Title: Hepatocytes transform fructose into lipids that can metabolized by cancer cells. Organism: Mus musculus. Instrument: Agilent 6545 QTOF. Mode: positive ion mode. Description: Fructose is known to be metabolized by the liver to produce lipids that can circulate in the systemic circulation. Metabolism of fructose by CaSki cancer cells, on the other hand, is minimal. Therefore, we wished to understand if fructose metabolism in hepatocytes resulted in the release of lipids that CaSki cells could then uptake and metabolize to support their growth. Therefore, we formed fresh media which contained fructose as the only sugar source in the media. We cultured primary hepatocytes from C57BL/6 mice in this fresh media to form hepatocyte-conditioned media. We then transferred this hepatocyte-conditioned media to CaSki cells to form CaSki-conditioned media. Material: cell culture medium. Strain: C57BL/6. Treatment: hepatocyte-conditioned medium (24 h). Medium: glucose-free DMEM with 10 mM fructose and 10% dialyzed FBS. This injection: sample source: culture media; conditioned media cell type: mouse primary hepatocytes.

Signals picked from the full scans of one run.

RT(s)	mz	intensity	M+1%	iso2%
38	566.8	3.0e2	-	-
43	543.3	2.7e2	-	-
44	412.9	3.3e2	-	-
44	242.9	3.7e2	-	-
45	848.5	2.9e2	-	-
46	487.4	2.8e2	-	-
47	440.9	3.5e2	-	-
48	990.7	2.5e2	-	-
48	529.4	3.2e2	-	-
52	214.9	3.5e2	-	-
53	848.5	2.9e2	-	-
54	588.8	3.5e2	-	-
56	716.4	2.9e2	-	-
58	1254.7	3.3e2	-	-
61	390.9	3.7e2	-	-
62	528.4	2.6e2	-	-
63	764.8	3.1e2	-	-
65	804.5	3.6e2	-	-
65	529.4	3.5e2	-	-
66	588.8	3.8e2	-	-
66	487.4	3.8e2	-	-
66	760.5	2.7e2	-	-
67	412.9	3.3e2	-	-
70	880.8	3.0e2	-	-
72	804.5	3.7e2	-	-
75	1347.2	3.8e2	-	-
75	362.8	3.6e2	-	-
75	1501.2	3.1e2	-	-
76	160.1	4.0e2	-	-
76	325.1	3.6e2	-	-
76	1100.3	4.8e2	-	-
78	225.2	5.3e2	-	-
78	179.1	4.9e2	-	-
78	241.2	3.0e2	-	-
79	402.1	4.4e2	-	-
79	228.1	3.3e2	-	-
79	182.1	5.8e2	-	-
79	238.2	5.4e2	-	-
79	174.1	5.3e2	-	-
79	233.1	5.1e2	-	-
79	206.1	4.5e2	-	-
79	186.1	3.9e2	-	-
79	163.1	3.7e2	-	-
79	178.1	3.2e2	-	-
80	181.1	5.6e2	-	-
80	213.1	5.4e2	-	-
80	265.0	5.1e2	-	-
80	353.1	4.9e2	-	-
80	309.1	4.8e2	-	-
80	226.2	4.7e2	-	-
80	188.1	4.7e2	-	-
80	214.1	4.4e2	-	-
80	158.1	4.0e2	-	-
80	223.1	4.0e2	-	-
80	237.1	3.5e2	-	-
80	201.2	3.1e2	-	-
80	187.1	2.6e2	-	-
80	157.1	5.7e2	-	-
80	165.1	5.4e2	-	-
80	212.1	5.4e2	-	-
80	197.1	5.2e2	-	-
80	229.1	4.5e2	-	-
80	155.1	4.2e2	-	-
80	303.2	4.2e2	-	-
80	253.2	3.8e2	-	-
80	199.1	3.7e2	-	-
80	220.1	3.7e2	-	-
80	358.2	3.4e2	-	-
80	216.2	3.1e2	-	-
80	309.2	2.7e2	-	-
81	190.1	5.8e2	-	-
81	208.1	5.6e2	-	-
81	210.1	5.6e2	-	-
81	156.1	5.1e2	-	-
81	599.4	4.8e2	-	-
81	199.1	4.7e2	-	-
81	161.1	4.6e2	-	-
81	156.1	4.3e2	-	-
81	402.2	4.0e2	-	-
81	209.1	3.8e2	-	-
81	534.3	3.5e2	-	-
81	446.3	3.3e2	-	-
81	172.1	3.3e2	-	-
81	235.1	3.1e2	-	-
81	237.2	3.1e2	-	-
81	150.1	5.6e2	-	-
81	407.2	4.9e2	-	-
81	183.1	4.3e2	-	-
81	173.1	3.5e2	-	-
81	158.1	3.3e2	-	-
81	252.2	3.2e2	-	-
81	157.1	3.1e2	-	-
82	207.1	4.6e2	-	-
82	226.2	4.2e2	-	-
82	251.1	4.1e2	-	-
82	495.2	4.0e2	-	-
82	696.4	2.9e2	-	-
82	236.1	2.5e2	-	-
82	451.2	4.8e2	-	-
82	421.2	4.3e2	-	-
82	341.1	4.3e2	-	-
82	168.1	4.2e2	-	-
82	550.3	3.8e2	-	-
83	362.2	5.0e2	-	-
83	613.3	4.7e2	-	-
83	459.3	5.4e2	-	-
83	511.3	3.2e2	-	-
83	253.1	2.5e2	-	-
84	372.2	5.1e2	-	-
84	206.2	4.9e2	-	-
84	526.3	4.9e2	-	-
84	315.2	4.6e2	-	-
84	340.2	2.7e2	-	-
84	211.1	5.5e2	-	-
84	462.3	5.2e2	-	-
84	170.1	4.4e2	-	-
84	760.5	4.2e2	-	-
84	225.2	4.0e2	-	-
84	716.4	3.5e2	-	-
85	431.1	5.5e2	-	-
85	418.3	5.3e2	-	-
85	165.1	4.7e2	-	-
85	209.1	4.7e2	-	-
85	506.3	4.6e2	-	-
85	430.9	4.3e2	-	-
85	503.3	3.5e2	-	-
85	804.5	3.3e2	-	-
85	566.9	3.2e2	-	-
85	315.3	3.2e2	-	-
85	374.2	5.1e2	-	-
85	768.5	4.0e2	-	-
85	164.1	2.8e2	-	-
85	484.4	2.7e2	-	-
86	181.0	5.3e2	-	-
86	156.1	5.3e2	-	-
86	184.2	5.1e2	-	-
86	319.2	4.9e2	-	-
86	497.2	4.2e2	-	-
86	230.2	4.7e2	-	-
86	236.2	4.5e2	-	-
87	446.3	5.5e2	-	-
87	287.1	4.4e2	-	-
87	194.1	4.0e2	-	-
87	333.2	3.9e2	-	-
87	289.1	5.7e2	-	-
87	314.2	4.3e2	-	-
87	259.1	3.8e2	-	-
87	233.1	3.5e2	-	-
88	402.3	5.8e2	-	-
88	275.1	4.7e2	-	-
88	286.9	4.6e2	-	-
88	303.1	4.4e2	-	-
88	231.1	4.1e2	-	-
88	207.1	4.0e2	-	-
90	462.8	5.6e2	-	-
90	682.8	3.5e2	-	-
90	280.9	2.7e2	-	-
91	249.1	4.8e2	-	-
91	205.1	4.3e2	-	-
91	175.1	5.0e2	-	-
92	660.8	4.4e2	-	-
92	300.7	3.9e2	-	-
92	456.8	3.6e2	-	-
92	181.1	3.0e2	-	-
92	167.1	3.0e2	-	-
92	236.2	5.1e2	-	-
92	245.1	4.8e2	-	-
92	1051.7	4.3e2	-	-
92	504.3	3.5e2	-	-
93	356.2	3.5e2	-	-
93	229.2	3.3e2	-	-
93	175.1	3.3e2	-	-
93	434.8	2.6e2	-	-
94	167.1	4.0e2	-	-
94	194.1	4.0e2	-	-
94	576.4	3.2e2	-	-
94	224.2	3.9e2	-	-
94	264.2	3.7e2	-	-
95	216.1	4.8e2	-	-
95	189.1	5.2e2	-	-
95	287.1	4.9e2	-	-
95	169.1	3.0e2	-	-
96	238.1	5.3e2	-	-
96	434.9	3.7e2	-	-
96	197.1	4.6e2	-	-
96	200.0	3.9e2	-	-
97	804.5	5.8e2	-	-
97	345.2	5.8e2	-	-
97	814.8	4.5e2	-	-
97	236.9	4.2e2	-	-
97	282.3	3.8e2	-	-
97	521.3	3.7e2	-	-
97	892.5	2.4e2	-	-
97	588.8	3.6e2	-	-
98	211.1	5.7e2	-	-
98	167.1	4.9e2	-	-
98	193.1	3.2e2	-	-
99	251.2	3.9e2	-	-
99	572.4	3.6e2	-	-
100	251.1	4.0e2	-	-
